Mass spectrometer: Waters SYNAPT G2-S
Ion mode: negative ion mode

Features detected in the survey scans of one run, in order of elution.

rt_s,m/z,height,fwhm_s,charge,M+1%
508,395.304,1.4e2,44,-,-
508,258.046,1.4e2,35,-,-
508,669.415,1.3e2,37,-,-
511,331.116,2.5e2,96,-,-
511,1175.665,2.5e2,64,-,-
511,134.058,2.5e2,168,-,-
511,1065.556,2.0e2,90,-,-
511,310.145,1.9e2,90,-,-
511,385.180,1.9e2,26,-,-
511,171.111,1.7e2,76,-,-
511,209.107,1.3e2,21,-,-
511,468.196,1.1e2,29,-,-
515,152.045,2.2e2,58,-,-
515,239.097,2.0e2,96,-,-
515,160.984,1.9e2,64,-,-
515,298.954,1.8e2,99,-,-
515,299.148,1.8e2,55,-,-
515,437.180,1.6e2,29,-,-
515,627.092,1.4e2,35,-,-
515,229.956,1.3e2,18,-,-
518,93.058,2.9e2,84,-,-
518,267.197,2.2e2,186,-,-
518,295.154,2.1e2,46,-,-
518,171.992,2.0e2,23,-,-
518,485.257,1.9e2,58,-,-
518,128.939,1.8e2,35,-,-
518,280.966,1.3e2,52,-,-
518,253.084,1.3e2,20,-,-
518,207.049,1.2e2,29,-,-
518,287.148,1.2e2,21,-,-
521,963.568,2.6e2,620,-,-
521,86.998,2.2e2,168,-,-
521,211.140,1.9e2,49,-,-
521,208.993,1.9e2,116,-,-
521,181.020,1.9e2,17,-,-
521,251.097,1.9e2,44,-,-
521,381.184,1.9e2,49,-,-
521,329.191,1.8e2,35,-,-
521,223.012,1.8e2,55,-,-
521,213.118,1.7e2,20,-,-
521,365.143,1.5e2,26,-,-
521,210.048,1.4e2,29,-,-
521,285.131,1.3e2,35,-,-
521,283.153,1.2e2,26,-,-
525,489.279,1.6e2,35,-,-
525,666.021,1.6e2,26,-,-
525,261.040,1.6e2,52,-,-
525,197.028,1.5e2,46,-,-
525,185.090,1.5e2,52,-,-
525,217.115,1.4e2,58,-,-
528,394.162,2.6e2,303,-,-
528,431.172,2.6e2,157,-,-
528,315.250,2.2e2,247,-,-
528,377.152,2.0e2,49,-,-
528,485.325,2.0e2,356,-,-
528,154.072,1.9e2,29,-,-
528,209.160,1.8e2,35,-,-
528,411.370,1.8e2,87,-,-
528,1176.672,1.8e2,55,-,-
528,249.980,1.8e2,44,-,-
528,331.114,1.7e2,29,-,-
528,725.459,1.5e2,41,-,-
528,378.907,1.4e2,72,-,-
528,503.294,1.4e2,26,-,-
528,223.104,1.4e2,69,-,-
528,951.602,1.3e2,23,-,-
528,167.115,1.2e2,15,-,-
528,223.034,1.2e2,24,-,-
528,433.316,1.1e2,32,-,-
528,251.059,1.1e2,23,-,-
531,353.156,1.8e2,44,-,-
531,100.937,1.7e2,32,-,-
531,383.132,1.6e2,24,-,-
531,516.304,1.3e2,46,-,-
534,424.161,2.2e2,131,-,-
534,193.096,1.8e2,50,-,-
534,429.268,1.5e2,55,-,-
534,251.023,1.4e2,38,-,-
534,164.903,1.2e2,38,-,-
534,421.140,1.1e2,32,-,-
537,165.039,2.8e2,177,-,-
537,323.119,1.9e2,107,-,-
537,951.596,1.8e2,177,-,-
537,667.016,1.5e2,50,-,-
537,544.285,1.4e2,34,-,-
537,492.324,1.3e2,29,-,-
540,281.175,2.5e2,184,-,-
540,245.986,2.4e2,312,-,-
540,327.257,1.8e2,47,-,-
540,333.202,1.7e2,102,-,-
540,290.138,1.5e2,29,-,-
540,240.030,1.5e2,73,-,-
543,230.990,2.6e2,96,-,-
543,239.070,2.5e2,90,-,-
543,323.162,2.4e2,183,-,-
543,229.148,1.9e2,156,-,-
543,297.166,1.9e2,44,-,-
543,274.981,1.9e2,32,-,-
543,613.356,1.8e2,69,-,-
543,176.967,1.6e2,49,-,-
543,180.919,1.5e2,38,-,-
543,282.251,1.4e2,29,-,-
543,193.059,1.2e2,32,-,-
546,131.003,2.2e2,61,-,-
546,179.046,2.1e2,26,-,-
546,144.933,2.1e2,95,-,-
546,381.179,1.8e2,47,-,-
546,383.342,1.6e2,102,-,-
546,229.093,1.5e2,46,-,-
546,196.991,1.5e2,35,-,-
546,308.151,1.5e2,29,-,-
546,469.265,1.5e2,23,-,-
546,499.340,1.4e2,79,-,-
550,306.072,1.5e2,35,-,-
550,471.312,1.4e2,55,-,-
550,162.028,1.4e2,32,-,-
554,337.177,2.4e2,133,-,-
554,159.992,2.1e2,43,-,-
554,357.153,1.8e2,78,-,-
554,327.211,1.8e2,29,-,-
554,943.569,1.8e2,49,-,-
554,287.185,1.6e2,26,-,-
554,182.881,1.3e2,32,-,-
557,653.456,2.6e2,145,-,-
557,582.495,2.1e2,84,-,-
557,325.160,2.1e2,41,-,-
557,161.022,2.0e2,127,-,-
557,1065.559,2.0e2,151,-,-
557,237.152,1.8e2,46,-,-
557,294.134,1.7e2,49,-,-
557,195.035,1.5e2,84,-,-
557,669.413,1.5e2,35,-,-
557,295.127,1.2e2,26,-,-
560,275.090,2.5e2,192,-,-
560,571.461,2.1e2,34,-,-
560,313.198,1.9e2,197,-,-
560,166.935,1.6e2,23,-,-
563,387.102,2.3e2,229,-,-
563,475.159,2.3e2,18,-,-
563,291.077,1.7e2,43,-,-
563,667.474,1.7e2,55,-,-
563,118.977,1.6e2,61,-,-
563,441.181,1.4e2,15,-,-
563,571.316,1.4e2,44,-,-
563,281.140,1.4e2,15,-,-
563,561.458,1.3e2,52,-,-
563,135.056,1.3e2,46,-,-
563,401.115,1.2e2,29,-,-
566,136.994,2.0e2,289,-,-
566,296.043,1.8e2,61,-,-
566,387.276,1.8e2,29,-,-
566,212.915,1.7e2,34,-,-
569,209.088,2.2e2,128,-,-
569,429.135,1.8e2,26,-,-
569,377.076,1.6e2,49,-,-
569,451.195,1.4e2,15,-,-
572,533.357,2.2e2,151,-,-
572,313.101,2.0e2,338,-,-
572,1032.489,1.8e2,26,-,-
572,1018.571,1.7e2,70,-,-
572,510.285,1.7e2,79,-,-
572,367.277,1.5e2,116,-,-
572,354.195,1.5e2,78,-,-
572,409.131,1.3e2,26,-,-
575,348.945,2.2e2,125,-,-
575,100.937,2.2e2,41,-,-
575,171.992,1.7e2,43,-,-
575,261.042,1.5e2,21,-,-
575,239.095,1.4e2,35,-,-
575,142.991,1.4e2,20,-,-
575,84.950,1.4e2,49,-,-
578,395.305,1.9e2,41,-,-
578,839.429,1.9e2,17,-,-
578,266.006,1.8e2,63,-,-
578,398.218,1.8e2,99,-,-
578,282.251,1.4e2,38,-,-
578,527.287,1.3e2,32,-,-
583,337.161,2.6e2,148,-,-
583,210.046,2.3e2,61,-,-
583,613.358,2.1e2,93,-,-
583,517.362,2.0e2,107,-,-
583,243.164,1.9e2,26,-,-
583,228.164,1.7e2,32,-,-
583,299.147,1.6e2,29,-,-
583,383.133,1.5e2,43,-,-
583,467.390,1.5e2,110,-,-
583,286.144,1.3e2,20,-,-
586,171.075,2.7e2,38,-,-
586,571.465,2.4e2,119,1,53
586,179.044,1.7e2,81,-,-
586,379.204,1.5e2,47,-,-
586,453.376,1.5e2,44,-,-
586,599.344,1.4e2,52,-,-
589,612.275,2.5e2,344,-,-
589,267.156,2.3e2,70,-,-
589,295.156,2.0e2,58,-,-
589,441.184,1.9e2,104,-,-
589,440.167,1.8e2,35,-,-
589,497.309,1.8e2,64,-,-
589,365.144,1.7e2,38,-,-
589,308.150,1.2e2,15,-,-
592,213.119,1.8e2,64,-,-
592,146.995,1.6e2,70,-,-
592,154.024,1.6e2,41,-,-
592,239.034,1.5e2,34,-,-
595,424.165,2.3e2,32,-,-
595,113.938,2.2e2,41,-,-
595,485.257,2.1e2,87,-,-
595,397.146,1.5e2,58,-,-
595,176.968,1.5e2,35,-,-
595,182.018,1.3e2,26,-,-
595,169.095,1.2e2,18,-,-
598,337.174,2.1e2,43,-,-
598,249.118,1.9e2,93,-,-
598,156.990,1.7e2,52,-,-
598,277.182,1.7e2,52,-,-
598,323.216,1.4e2,41,-,-
601,397.319,2.7e2,279,-,-
601,269.139,2.0e2,162,-,-
601,322.208,2.0e2,162,-,-
601,529.400,1.9e2,78,-,-
601,186.051,1.9e2,32,-,-
601,311.218,1.7e2,32,-,-
601,654.461,1.5e2,26,-,-
601,557.304,1.3e2,58,-,-
601,227.169,1.3e2,32,-,-
604,293.138,2.1e2,194,-,-
604,145.002,1.8e2,23,-,-
604,310.145,1.8e2,87,-,-
604,215.134,1.6e2,41,-,-
604,320.998,1.6e2,29,-,-
604,295.152,1.5e2,35,-,-
604,199.032,1.5e2,64,-,-
604,349.235,1.1e2,32,-,-
607,229.093,2.2e2,55,-,-
607,354.210,2.1e2,96,-,-
607,208.992,2.0e2,251,-,-
607,134.905,1.8e2,78,-,-
607,473.279,1.7e2,23,-,-
607,237.153,1.4e2,23,-,-
607,287.185,1.3e2,29,-,-
612,274.982,2.0e2,58,-,-
612,299.146,1.6e2,32,-,-
612,217.116,1.6e2,107,-,-
612,285.132,1.6e2,26,-,-
612,411.334,1.6e2,55,-,-
612,171.991,1.5e2,35,-,-
612,437.179,1.2e2,20,-,-
615,237.082,2.4e2,299,-,-
615,533.358,1.9e2,61,-,-
615,659.357,1.7e2,35,-,-
618,242.085,2.5e2,216,-,-
618,229.148,2.2e2,52,-,-
618,193.095,2.0e2,67,-,-
618,258.051,1.8e2,26,-,-
618,275.089,1.8e2,49,-,-
618,267.123,1.5e2,46,-,-
618,469.137,1.3e2,32,-,-
618,253.045,1.3e2,32,-,-
621,515.306,2.5e2,26,-,-
621,309.204,2.1e2,12,-,-
621,239.067,1.8e2,32,-,-
621,295.131,1.8e2,49,-,-
621,253.110,1.6e2,38,-,-
621,401.110,1.5e2,21,-,-
621,200.968,1.3e2,26,-,-
621,655.382,1.3e2,58,-,-
624,327.249,2.1e2,157,-,-
624,153.982,2.0e2,69,-,-
624,327.259,1.9e2,108,-,-
624,237.114,1.9e2,15,-,-
624,181.024,1.9e2,15,-,-
624,157.940,1.5e2,70,-,-
624,328.184,1.5e2,12,-,-
627,296.042,2.3e2,44,-,-
627,327.211,1.9e2,38,-,-
627,817.447,1.9e2,131,-,-
627,176.968,1.8e2,15,-,-
627,716.434,1.7e2,15,-,-
627,516.305,1.5e2,34,-,-
630,263.166,2.1e2,130,-,-
630,323.188,1.7e2,21,-,-
630,738.430,1.5e2,26,-,-
630,85.017,1.5e2,20,-,-
630,209.098,1.1e2,29,-,-
633,337.178,2.6e2,171,-,-
633,144.933,2.1e2,58,-,-
633,209.088,2.0e2,35,-,-
633,181.059,2.0e2,66,-,-
633,294.132,1.9e2,134,-,-
633,287.221,1.8e2,107,-,-
633,437.182,1.6e2,20,-,-
633,378.145,1.3e2,84,-,-
633,255.162,1.2e2,47,-,-
636,367.205,2.6e2,251,-,-
636,299.183,2.5e2,101,-,-
636,481.404,2.4e2,116,-,-
636,206.016,2.3e2,66,-,-
636,154.072,2.2e2,113,-,-
636,257.141,1.3e2,29,-,-
636,344.956,1.2e2,17,-,-
641,239.072,2.8e2,96,-,-
641,102.968,1.7e2,46,-,-
641,158.901,1.3e2,32,-,-
644,69.008,2.1e2,163,-,-
644,263.132,2.0e2,73,-,-
644,499.339,2.0e2,78,-,-
644,503.294,1.9e2,70,-,-
644,189.064,1.8e2,44,-,-
644,377.150,1.8e2,122,-,-
644,265.109,1.7e2,52,-,-
644,306.074,1.5e2,26,-,-
644,301.162,1.4e2,75,-,-
647,327.121,2.4e2,321,-,-
647,249.118,2.2e2,81,-,-
647,283.152,2.1e2,41,-,-
647,131.003,1.9e2,47,-,-
647,129.028,1.8e2,29,-,-
647,467.285,1.7e2,38,-,-
647,514.294,1.5e2,35,-,-
647,239.067,1.4e2,23,-,-
647,171.111,1.4e2,81,-,-
647,142.991,1.3e2,18,-,-
650,118.977,2.3e2,72,-,-
650,196.068,2.1e2,93,-,-
650,129.986,1.9e2,29,-,-
650,354.140,1.6e2,35,-,-
650,299.147,1.6e2,73,-,-
650,453.376,1.5e2,35,-,-
650,435.262,1.5e2,32,-,-
650,407.233,1.2e2,40,-,-
653,415.306,1.8e2,32,-,-
653,492.333,1.7e2,21,-,-
653,429.137,1.6e2,64,-,-
653,199.103,1.6e2,67,-,-
653,653.455,1.5e2,29,-,-
653,327.158,1.4e2,29,-,-
656,384.150,2.4e2,257,-,-
656,240.029,1.9e2,20,-,-
656,266.007,1.5e2,38,-,-
656,85.003,1.4e2,32,-,-
659,365.188,2.5e2,55,-,-
659,165.029,2.3e2,315,-,-
659,394.160,2.1e2,67,-,-
659,253.083,2.0e2,29,-,-
659,479.352,1.7e2,101,-,-
662,239.097,2.1e2,119,-,-
662,942.577,1.6e2,37,-,-
662,383.342,1.6e2,38,-,-
662,653.455,1.5e2,29,-,-
662,440.167,1.5e2,15,-,-
662,559.405,1.4e2,64,-,-
662,387.275,1.4e2,78,-,-
665,1017.576,2.2e2,52,-,-
665,323.150,2.1e2,64,-,-
665,598.470,1.9e2,148,-,-
665,267.123,1.8e2,32,-,-
665,237.118,1.8e2,32,-,-
665,202.037,1.5e2,23,-,-
665,379.204,1.3e2,95,-,-
670,267.156,2.1e2,29,-,-
670,237.111,1.7e2,32,-,-
670,171.991,1.4e2,20,-,-
673,181.018,2.2e2,162,-,-
673,599.343,2.2e2,84,-,-
673,136.994,1.8e2,107,-,-
673,441.238,1.7e2,66,-,-
673,251.132,1.6e2,87,-,-
673,505.330,1.5e2,174,-,-
673,378.145,1.5e2,55,-,-
673,292.983,1.4e2,90,-,-
673,349.234,1.4e2,29,-,-
673,195.036,1.4e2,23,-,-
676,365.225,2.0e2,107,-,-
676,161.022,1.9e2,75,-,-
676,85.016,1.8e2,40,-,-
676,473.281,1.7e2,14,-,-
676,453.376,1.7e2,41,-,-
676,405.253,1.6e2,23,-,-
676,1175.669,1.4e2,52,-,-
676,287.149,1.3e2,29,-,-
679,323.184,2.4e2,213,-,-
679,385.182,2.4e2,145,-,-
679,381.183,2.1e2,127,-,-
679,382.170,2.1e2,21,-,-
679,1065.557,2.0e2,119,-,-
679,943.569,1.7e2,21,-,-
679,267.198,1.6e2,81,-,-
679,182.882,1.6e2,49,-,-
679,287.185,1.5e2,38,-,-
679,357.218,1.5e2,23,-,-
679,296.043,1.4e2,29,-,-
682,424.161,2.3e2,72,-,-
682,128.939,2.3e2,154,-,-
682,113.937,2.0e2,32,-,-
682,291.078,1.9e2,64,-,-
682,223.138,1.8e2,84,-,-
682,179.009,1.7e2,92,-,-
682,197.028,1.7e2,76,-,-
682,397.145,1.4e2,38,-,-
